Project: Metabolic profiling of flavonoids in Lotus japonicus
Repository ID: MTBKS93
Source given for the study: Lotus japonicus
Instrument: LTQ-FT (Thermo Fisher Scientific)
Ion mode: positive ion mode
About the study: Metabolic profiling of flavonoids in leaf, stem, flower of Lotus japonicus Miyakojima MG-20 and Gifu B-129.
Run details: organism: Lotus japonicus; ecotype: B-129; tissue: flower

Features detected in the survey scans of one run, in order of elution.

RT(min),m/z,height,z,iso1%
44.27,570.2424,4.6e4,1,25
44.27,575.1977,4.2e4,-,-
44.30,425.0946,6.2e4,1,17
44.30,376.0341,3.5e4,-,-
44.32,261.1319,4.7e4,-,-
44.32,892.4036,3.0e4,1,58
44.32,525.2333,2.7e4,1,26
44.33,887.2067,3.7e4,1,52
44.33,503.2513,3.0e4,1,26
44.33,485.2404,2.9e4,-,-
44.35,455.0970,4.4e4,1,28
44.35,506.3669,2.5e4,-,-
44.35,577.0826,2.3e4,-,-
44.37,271.1854,3.7e4,-,-
44.41,505.3635,7.2e4,-,-
44.41,252.2180,4.9e4,-,-
44.41,437.1462,3.0e4,-,-
44.41,378.0311,2.9e4,-,-
44.44,530.2622,5.2e4,1,33
44.44,305.1583,3.9e4,-,-
44.47,271.1854,3.6e4,-,-
44.47,295.2685,3.2e4,-,-
44.49,252.2179,5.6e4,-,-
44.51,507.3188,1.3e5,1,26
44.51,1093.3623,3.2e4,1,68
44.51,547.3116,2.9e4,-,-
44.52,272.1926,1.0e5,-,-
44.52,330.0194,3.5e4,-,-
44.54,473.2379,2.4e4,-,-
44.55,451.2559,8.4e4,1,23
44.57,250.2104,5.8e4,-,-
44.57,507.0659,4.8e4,1,24
44.57,685.2597,3.1e4,-,-
44.58,328.0226,8.4e4,-,-
44.58,378.0311,2.8e4,-,-
44.60,315.6515,5.7e4,2,20
44.60,315.9028,3.0e4,-,-
44.61,272.1924,9.7e4,-,-
44.61,315.9013,3.2e4,-,-
44.63,315.6501,5.5e4,2,22
44.63,662.2564,4.2e4,2,64
44.63,1099.5398,2.6e4,1,56
44.64,650.2731,1.2e5,2,72
44.64,558.2700,3.4e4,-,-
44.66,627.3258,8.5e4,1,33
44.66,953.4809,8.2e4,1,49
44.66,252.2180,5.6e4,-,-
44.66,651.2764,3.5e4,-,-
44.67,328.0228,4.6e4,-,-
44.67,271.1854,3.1e4,-,-
44.67,658.2591,2.4e4,2,57
44.69,713.3267,4.7e4,1,34
44.75,261.1319,4.0e4,-,-
44.77,945.3451,8.7e4,1,46
44.77,892.4034,4.1e4,1,59
44.77,699.3470,2.9e4,-,-
44.81,271.1855,3.7e4,-,-
44.83,295.2685,3.8e4,-,-
44.83,525.3295,2.8e4,-,-
44.86,579.1372,4.5e4,1,27
44.86,376.0340,3.5e4,-,-
44.89,271.1855,3.8e4,-,-
44.92,378.0308,3.3e4,-,-
44.96,252.2179,5.8e4,-,-
44.98,271.1855,4.1e4,-,-
45.03,250.2103,5.2e4,-,-
45.05,305.1583,3.4e4,-,-
45.06,267.2370,3.5e4,-,-
45.06,549.1265,2.5e4,-,-
45.14,464.2428,2.5e4,-,-
45.20,272.1924,1.0e5,1,9
45.23,261.1319,4.2e4,-,-
45.25,525.3296,7.0e4,1,28
45.26,272.1924,1.0e5,-,-
45.26,892.4032,5.7e4,1,50
45.26,305.1583,3.7e4,-,-
45.26,547.3115,2.4e4,-,-
45.31,250.2104,5.6e4,-,-
45.34,631.2795,6.8e4,1,36
45.36,527.2122,3.0e4,-,-
45.39,272.1924,9.8e4,-,-
45.40,295.2684,4.0e4,-,-
45.40,431.2295,3.7e4,-,-
45.42,1105.5855,2.3e4,1,60
45.43,471.2221,2.9e4,-,-
45.45,651.3056,9.8e4,1,36
45.50,507.1519,1.2e5,1,27
45.51,267.2370,3.4e4,-,-
45.53,791.2796,2.6e4,1,45
45.56,487.2559,3.9e4,-,-
45.57,272.1924,1.0e5,-,-
45.57,527.2487,2.3e4,-,-
45.65,479.2144,5.9e4,1,24
45.65,261.1319,4.1e4,-,-
45.65,501.1965,2.5e4,-,-
45.67,252.2179,5.3e4,-,-
45.67,540.9494,3.9e4,-,-
45.68,378.0308,2.9e4,-,-
45.70,272.1924,1.1e5,-,-
45.70,261.1319,4.4e4,-,-
45.73,295.2685,3.8e4,-,-
45.79,927.2978,4.3e4,1,44
45.81,261.1319,4.4e4,-,-
45.82,429.1774,9.0e4,1,20
45.87,252.2179,5.8e4,1,18
45.87,579.1373,3.5e4,-,-
45.87,481.3393,2.9e4,-,-
45.88,250.2104,5.5e4,-,-
45.93,593.3196,4.1e4,1,42
45.93,261.1319,4.0e4,-,-
45.93,305.1583,3.6e4,-,-
45.95,435.1669,2.6e4,1,24
45.98,252.2179,5.6e4,-,-
45.99,549.1265,4.1e4,-,-
46.04,261.1319,4.3e4,-,-
46.09,897.2865,8.8e4,1,44
46.09,267.2370,3.3e4,-,-
46.16,261.1320,4.6e4,-,-
46.19,542.3561,4.1e4,-,-
46.21,507.3188,8.3e4,1,25
46.21,267.2370,3.6e4,-,-
46.21,262.6652,2.7e4,2,29
46.23,547.3114,1.6e5,1,28
46.23,631.2993,5.2e4,2,58
46.23,295.2684,4.3e4,-,-
46.24,262.6661,2.7e4,2,29
46.32,378.0308,3.2e4,-,-
46.35,261.1319,5.0e4,-,-
46.37,272.1924,1.1e5,-,-
46.44,487.2559,7.6e4,1,27
46.44,527.2487,3.9e4,1,26
46.46,505.2666,6.4e4,1,22
46.49,250.2104,5.8e4,-,-
46.49,267.2370,4.0e4,-,-
46.53,1133.5464,2.4e4,1,59
46.53,507.2224,2.4e4,-,-
46.55,975.5222,3.0e4,1,48
46.58,352.1406,4.9e4,-,-
46.60,673.2880,8.5e4,1,34
46.60,365.6432,2.5e4,2,29
46.61,425.0945,3.9e4,1,27
46.61,325.6535,2.7e4,2,36
46.61,325.6552,2.4e4,2,41
46.63,680.3160,4.2e4,1,37
46.63,685.2716,2.8e4,-,-
46.66,269.1758,5.6e4,-,-
46.67,252.2179,6.4e4,-,-
46.67,250.2104,5.3e4,-,-
46.67,487.1962,2.3e4,-,-
46.69,413.2188,1.3e5,1,21
46.69,1119.5672,7.4e4,1,71
46.69,919.4574,5.5e4,1,43
46.69,1105.5867,2.9e4,1,67
46.69,861.4539,2.4e4,-,-
46.70,269.1759,5.8e4,-,-
46.70,261.1319,4.3e4,-,-
46.70,489.2717,2.6e4,-,-
46.72,295.2684,4.2e4,-,-
46.72,381.0372,3.9e4,-,-
46.72,1057.5187,3.1e4,1,70
46.74,641.3776,3.5e4,-,-
46.75,250.2103,5.5e4,-,-
46.77,267.2370,3.5e4,-,-
46.81,341.1397,3.8e4,1,17
46.84,261.1319,4.3e4,-,-
46.89,295.2696,3.5e4,-,-
46.89,332.0848,2.3e4,-,-
46.91,376.0340,3.7e4,-,-
46.91,425.0944,3.4e4,-,-
46.92,680.3157,2.9e4,1,32
46.92,685.2714,2.6e4,1,26
46.92,699.3469,2.4e4,1,35
46.92,284.2079,2.3e4,-,-
47.01,271.1854,4.1e4,-,-
47.03,376.0339,3.6e4,-,-
47.03,649.3099,3.0e4,-,-
47.05,267.2370,3.6e4,-,-
47.08,250.2104,5.8e4,-,-
47.09,713.3264,8.9e4,1,33
47.15,547.3113,1.0e5,1,23
47.31,889.3387,2.4e4,-,-
47.32,272.1924,1.1e5,-,-
47.32,440.2662,3.6e4,1,26
47.37,889.4330,8.2e4,1,44
47.37,250.2104,5.3e4,-,-
47.37,267.2370,3.2e4,-,-
47.39,261.1319,4.5e4,-,-
47.40,271.1855,4.0e4,-,-
47.42,376.0337,3.2e4,-,-
47.43,381.1825,3.3e4,-,-
47.43,267.2370,2.7e4,-,-
47.45,252.2179,5.5e4,-,-
47.47,376.0339,3.7e4,-,-
47.48,451.2921,1.3e5,1,22
47.48,295.2684,4.0e4,-,-
47.48,468.3187,3.0e4,-,-
47.50,971.3608,2.8e4,1,55
47.51,250.2103,5.2e4,-,-
47.51,473.2742,3.8e4,1,28
47.56,639.3408,3.6e4,1,32
47.57,859.3984,7.6e4,1,41
47.57,854.4430,5.3e4,1,38
47.57,261.1319,4.1e4,-,-
47.57,267.2369,3.3e4,-,-
47.57,685.2713,3.1e4,1,35
47.59,801.3949,8.1e4,1,43
47.59,819.4057,6.3e4,1,42
47.59,680.3159,2.9e4,-,-
47.62,305.1583,4.0e4,-,-
47.65,252.2179,5.1e4,-,-
47.67,272.1924,1.1e5,-,-
47.74,271.1855,4.0e4,-,-
47.74,477.1413,2.4e4,-,-
47.76,250.2104,5.3e4,-,-
47.78,549.2145,3.0e4,1,30
47.81,805.2958,7.9e4,1,41
47.90,267.2370,3.8e4,-,-
47.90,889.4331,2.7e4,-,-
47.91,651.3056,7.5e4,1,35
47.91,649.2901,5.1e4,1,40
48.03,272.1924,1.1e5,-,-
48.04,250.2104,4.9e4,-,-
48.06,271.1855,4.3e4,-,-
48.07,631.2795,5.4e4,1,35
48.07,261.1319,4.8e4,-,-
48.12,252.2180,5.3e4,-,-
48.12,678.3649,2.8e4,1,37
48.13,250.2104,5.4e4,-,-
48.13,825.2647,4.6e4,1,45
48.13,889.4331,3.5e4,1,39
48.16,261.1319,4.1e4,-,-
48.19,517.1365,1.0e5,1,19
48.19,805.2963,4.6e4,1,50
48.19,473.2743,4.1e4,-,-
48.19,295.2684,4.0e4,-,-
48.19,378.0308,3.5e4,-,-
48.19,470.3592,3.3e4,-,-
48.21,382.0309,2.5e4,-,-
48.27,609.2688,2.4e4,-,-
48.34,567.3404,9.9e4,1,27
48.35,272.1924,1.1e5,-,-
48.37,608.2581,4.4e4,-,-
48.37,613.2135,4.2e4,1,22
48.37,425.0945,4.2e4,-,-
48.37,889.3390,2.8e4,1,55
48.40,271.1855,4.3e4,-,-
48.41,252.2179,5.5e4,-,-
48.41,250.2104,5.1e4,-,-
48.44,631.2795,4.5e4,1,35
48.49,250.2104,5.3e4,-,-
48.54,272.1927,1.0e5,-,-
48.54,261.1319,4.2e4,-,-
48.55,252.2179,5.9e4,-,-
48.57,461.2402,1.3e5,1,24
48.57,272.1924,1.1e5,-,-
48.57,483.2222,1.0e5,1,24
48.59,305.1583,4.0e4,-,-
48.59,478.2669,3.9e4,1,19
48.59,443.2295,2.8e4,-,-
48.62,295.2685,4.3e4,-,-
48.63,727.3785,1.4e5,1,32
48.63,709.3681,4.6e4,1,33
48.65,261.1319,4.2e4,-,-
48.70,250.2104,5.5e4,-,-
48.71,1191.5882,3.0e4,1,76
48.72,697.3390,9.7e4,2,69
48.77,433.1147,7.8e4,1,27
48.77,889.3390,3.5e4,1,45
48.82,267.2370,3.4e4,-,-
48.83,649.2901,2.5e4,1,38
48.85,261.1319,4.5e4,-,-
48.86,250.2103,4.9e4,-,-
48.86,811.9238,3.3e4,-,-
48.90,252.2179,5.0e4,-,-
48.90,271.1854,4.5e4,-,-
48.91,593.1530,6.6e4,1,23
48.91,250.2104,4.9e4,-,-
48.91,447.1305,4.1e4,1,29
49.00,467.2297,4.6e4,1,19
49.00,735.3111,3.5e4,1,36
49.00,875.3603,2.9e4,1,38
49.03,631.2797,2.4e4,1,35
49.05,521.1678,7.3e4,1,28
49.06,379.0402,1.2e5,-,-
49.08,727.3786,2.5e4,1,33
49.10,252.2179,5.6e4,-,-
49.10,250.2104,5.3e4,-,-
49.11,267.2370,3.5e4,-,-
49.18,295.2684,3.6e4,-,-
49.19,376.0339,3.8e4,-,-
49.19,964.4384,2.4e4,-,-
49.21,272.1924,1.1e5,-,-
49.21,469.3558,9.6e4,-,-
49.21,252.2179,5.2e4,-,-
49.21,265.1445,3.3e4,-,-
49.22,502.2670,4.6e4,1,24
49.24,526.2673,5.9e4,1,25
49.24,250.2104,5.1e4,-,-
49.24,507.2225,3.0e4,1,26
49.25,485.2404,9.6e4,1,27
49.25,305.1583,3.8e4,1,14
49.27,261.1319,4.6e4,-,-
49.27,271.1856,3.9e4,-,-
49.27,378.0309,3.4e4,-,-
49.30,272.1924,1.1e5,1,10
49.30,611.3305,3.7e4,-,-
49.31,267.2370,3.3e4,-,-
49.33,537.2932,1.5e5,1,22
49.33,271.1855,4.1e4,-,-
49.33,559.2752,3.9e4,1,34
49.33,554.3199,3.4e4,-,-
49.36,655.2773,6.6e4,1,43
49.41,295.2684,3.4e4,-,-
49.42,875.3602,3.3e4,1,47
49.46,250.2104,5.5e4,-,-
49.46,252.2178,4.4e4,-,-
49.47,305.1583,4.0e4,-,-
49.48,261.1319,4.7e4,-,-
49.48,663.2897,2.8e4,1,48
49.50,252.2180,4.6e4,-,-
49.51,747.3456,3.6e4,1,37
49.51,742.3903,3.3e4,1,36
49.53,376.0340,3.6e4,-,-
49.56,1067.5110,1.1e5,1,55
49.56,522.7664,3.9e4,1,19
49.56,267.2370,3.4e4,-,-
49.58,272.1924,1.1e5,-,-
49.58,522.7703,3.3e4,2,63
49.59,562.7541,7.8e4,2,58
49.59,522.7571,2.6e4,-,-
49.61,252.2180,5.1e4,-,-
49.63,875.3942,7.4e4,1,44
49.63,835.4011,7.0e4,1,39
49.63,250.2106,5.1e4,-,-
49.64,817.3903,6.6e4,1,47
49.64,870.4388,5.7e4,1,44
49.65,799.3792,2.7e4,1,43
49.65,655.3362,2.6e4,1,39
49.68,649.2903,2.6e4,1,35
49.70,376.0339,3.7e4,-,-
49.73,252.2179,4.4e4,-,-
49.75,305.1583,3.6e4,-,-
49.84,727.3782,4.0e4,1,39
49.85,611.2905,2.6e4,-,-
49.87,272.1924,1.0e5,-,-
49.87,540.6149,4.2e4,-,-
49.87,261.1321,4.1e4,-,-
49.87,378.0309,3.6e4,-,-
49.89,295.2685,3.5e4,-,-
49.92,250.2104,5.1e4,-,-
49.92,975.4338,2.8e4,1,50
49.93,610.2871,1.4e5,-,-
49.93,394.2088,4.4e4,-,-
49.95,399.1642,6.8e4,1,18
49.96,250.2104,5.8e4,-,-
49.98,272.1924,1.0e5,-,-
49.98,1125.6924,6.5e4,-,-
49.98,503.2509,3.1e4,-,-
49.98,267.2370,3.1e4,-,-
50.04,335.0315,3.2e4,-,-
50.06,607.2685,1.1e5,1,36
50.06,391.2861,8.8e4,1,25
50.06,675.5064,4.2e4,-,-
50.06,262.1297,3.4e4,-,-
50.06,670.5505,2.6e4,-,-
50.06,728.5934,2.5e4,-,-
50.06,625.2799,2.4e4,-,-
50.06,640.5394,2.4e4,-,-
50.07,338.3433,1.3e5,1,16
50.07,431.1358,8.8e4,-,-
50.07,471.3680,3.6e4,-,-
50.07,573.4371,3.5e4,-,-
50.07,469.3567,3.1e4,-,-
50.07,264.1453,2.5e4,-,-
50.07,284.2961,2.5e4,-,-
50.07,280.2648,2.5e4,-,-
50.07,283.1764,2.3e4,-,-
50.14,284.1114,6.7e4,-,-
50.15,380.0402,1.6e5,-,-
50.20,271.1896,8.2e4,-,-
50.20,282.0966,5.1e4,-,-
50.20,378.0309,3.4e4,-,-
50.22,300.0855,5.1e4,-,-
50.23,380.0335,1.3e5,-,-
50.23,271.1889,6.5e4,-,-
50.23,391.2858,3.7e4,-,-
50.23,282.0958,3.7e4,-,-
50.25,308.0023,1.5e5,1,10
50.25,810.4210,1.4e5,2,77
50.25,284.1118,1.2e5,-,-
50.25,431.1359,1.0e5,1,18
50.25,334.1878,7.6e4,-,-
50.25,523.2530,6.7e4,1,32
50.25,587.4532,6.2e4,-,-
50.25,529.4105,6.1e4,-,-
50.25,521.2372,5.4e4,-,-
50.25,645.4958,5.3e4,-,-
50.25,631.4801,5.2e4,-,-
50.25,675.5067,5.1e4,-,-
50.25,623.5134,4.2e4,-,-
